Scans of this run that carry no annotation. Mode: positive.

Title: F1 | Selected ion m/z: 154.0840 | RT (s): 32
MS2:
97.0075  19 / 110.0350  100 / 111.0352  19 / 122.0978  20 / 126.9845  25 / 128.0486  31 / 130.0133  21 / 136.0136  60 / 138.0524  28 / 154.0822  78

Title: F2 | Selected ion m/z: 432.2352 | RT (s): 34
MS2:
86.0578  13 / 87.0615  12 / 122.0281  9 / 132.1016  58 / 140.0409  10 / 169.0996  9 / 170.0501  11 / 187.1084  11 / 189.0879  28 / 197.0921  50
204.0702  15 / 206.0701  21 / 224.0796  15 / 225.0876  100 / 226.0931  20 / 227.0725  12 / 233.1084  11 / 241.0137  10 / 282.1043  15 / 300.1188  65
301.1459  23 / 312.0906  10 / 319.1154  15 / 319.1564  51 / 337.1391  19 / 337.1666  32 / 430.1980  26 / 432.2359  17

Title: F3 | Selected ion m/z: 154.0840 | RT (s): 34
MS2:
110.0354  100 / 111.0376  23 / 154.0854  64

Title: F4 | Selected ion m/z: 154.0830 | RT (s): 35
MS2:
110.0350  78 / 111.0382  37 / 135.9438  19 / 136.0101  19 / 154.0837  100

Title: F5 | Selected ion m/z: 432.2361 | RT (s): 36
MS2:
76.0429  7 / 86.0556  6 / 86.0977  26 / 132.1030  37 / 171.0616  6 / 182.0782  7 / 187.1065  13 / 189.0856  24 / 191.0362  9 / 197.0939  37
198.0804  12 / 204.0714  9 / 205.0649  7 / 211.0166  6 / 224.0775  18 / 225.0869  100 / 226.0839  16 / 251.0670  7 / 295.0760  6 / 300.1203  69
300.2394  9 / 301.1282  10 / 302.1392  16 / 314.8200  9 / 319.1530  46 / 337.1671  17 / 338.1679  12 / 404.0548  6

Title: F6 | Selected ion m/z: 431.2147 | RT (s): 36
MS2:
76.0377  7 / 86.0574  9 / 86.0940  10 / 132.1004  22 / 142.0515  5 / 175.0531  5 / 185.0938  5 / 189.0443  5 / 189.0894  9 / 190.0483  7
197.0911  13 / 204.0680  7 / 206.0594  7 / 221.0748  6 / 225.0870  100 / 226.0879  12 / 244.1292  7 / 250.0859  5 / 264.1349  5 / 284.2193  9
300.1187  76 / 301.1161  9 / 302.1325  8 / 316.9711  5 / 318.1459  5 / 319.1566  40 / 320.1546  11 / 337.1616  25

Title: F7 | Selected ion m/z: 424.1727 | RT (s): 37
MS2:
86.0640  6 / 119.0471  8 / 123.0424  6 / 132.0652  6 / 136.0744  24 / 137.0798  2 / 165.0548  35 / 166.0619  3 / 182.0811  100 / 183.0843  5
184.0603  4 / 197.0902  6 / 215.0965  4 / 225.0870  8 / 227.9352  2 / 238.9773  3 / 239.0949  3 / 241.1146  4 / 243.0946  14 / 261.8225  4
269.0466  3 / 291.0648  4 / 293.0727  4 / 293.2025  3 / 296.1153  3 / 369.0226  4 / 399.0317  2 / 422.1808  3

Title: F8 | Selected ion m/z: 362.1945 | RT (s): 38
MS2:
132.1008  100 / 133.0621  9 / 133.1042  15 / 136.0762  23 / 137.0777  13 / 147.0455  5 / 158.0495  6 / 165.0543  22 / 167.0535  5 / 175.0812  6
175.1099  5 / 178.0738  4 / 179.9876  7 / 182.0810  41 / 182.1526  6 / 185.0569  4 / 199.1647  4 / 202.2206  6 / 231.0935  11 / 234.1174  5
243.1237  6 / 262.1010  7 / 270.0300  5 / 271.0889  7 / 317.0622  5 / 335.0150  6 / 338.0268  5 / 360.0758  7

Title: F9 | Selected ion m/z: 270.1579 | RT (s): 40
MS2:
141.0650  6 / 165.1047  5 / 183.1121  5 / 210.1212  2 / 211.1078  68 / 212.1108  8 / 270.1562  100

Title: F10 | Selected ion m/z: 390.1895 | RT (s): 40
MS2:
84.0453  3 / 86.0945  19 / 119.0899  3 / 130.0450  4 / 131.0490  3 / 132.1008  100 / 133.1053  4 / 143.9967  4 / 147.0409  4 / 148.0572  3
149.0189  4 / 155.0877  3 / 165.0554  4 / 188.0555  4 / 195.0674  2 / 197.0922  5 / 198.0947  6 / 204.9885  5 / 205.0675  7 / 225.0548  3
241.1852  3 / 251.0125  4 / 259.0962  23 / 260.1042  6 / 261.1013  5 / 317.0542  4 / 345.2308  6 / 361.2556  3

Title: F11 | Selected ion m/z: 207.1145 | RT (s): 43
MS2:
100.0668  6 / 110.0689  6 / 124.0408  8 / 134.0586  17 / 135.0631  6 / 144.0428  6 / 147.0275  6 / 147.0684  7 / 173.0910  6 / 188.0405  6
189.1016  67 / 190.0727  5 / 190.1077  4 / 207.1119  100

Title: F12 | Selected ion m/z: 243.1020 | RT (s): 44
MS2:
84.0437  10 / 85.0646  2 / 86.0584  30 / 115.0440  2 / 116.0689  6 / 126.0115  4 / 132.0647  6 / 141.0631  5 / 152.9318  4 / 166.0998  4
171.8305  5 / 180.0639  3 / 197.0916  42 / 198.0588  2 / 199.0992  2 / 225.0179  3 / 225.0559  5 / 225.0879  100 / 226.0897  15 / 227.1016  4
235.1048  2

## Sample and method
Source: Homo sapiens
MS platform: maXis
Study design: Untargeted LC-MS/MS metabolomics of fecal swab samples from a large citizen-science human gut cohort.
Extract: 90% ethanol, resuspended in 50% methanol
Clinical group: unhealthy (not otherwise specified)
Material: feces
Dataset: AmericanGut3K dataset
MassIVE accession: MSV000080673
